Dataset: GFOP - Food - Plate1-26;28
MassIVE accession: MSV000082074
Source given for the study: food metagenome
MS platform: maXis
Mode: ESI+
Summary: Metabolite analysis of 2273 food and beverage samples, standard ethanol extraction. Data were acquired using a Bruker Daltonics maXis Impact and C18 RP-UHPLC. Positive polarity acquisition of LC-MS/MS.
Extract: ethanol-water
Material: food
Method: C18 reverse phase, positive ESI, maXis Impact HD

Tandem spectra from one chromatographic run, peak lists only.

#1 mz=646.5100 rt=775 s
>15% | 643.5285 / 646.5099
<15% | 341.2660 / 342.2736 / 389.2653 / 536.4722 / 563.5054 / 571.4742 / 644.5340

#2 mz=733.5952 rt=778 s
>15% | 731.5789 / 733.5939
<15% | 321.2425 / 322.2472 / 411.3461 / 475.3433

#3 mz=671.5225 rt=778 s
>15% | 671.5211
<15% | 561.4902 / 562.4941 / 603.4987 / 605.5082 / 606.5150

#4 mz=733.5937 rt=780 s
>15% | 731.5800 / 733.5944
<15% | 321.2398 / 323.2547 / 411.3483

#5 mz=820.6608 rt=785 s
>15% | 820.6636
<15% | 733.6011 / 735.5458 / 759.6165

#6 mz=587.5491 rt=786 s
>15% | 587.5498
<15% | 365.1089
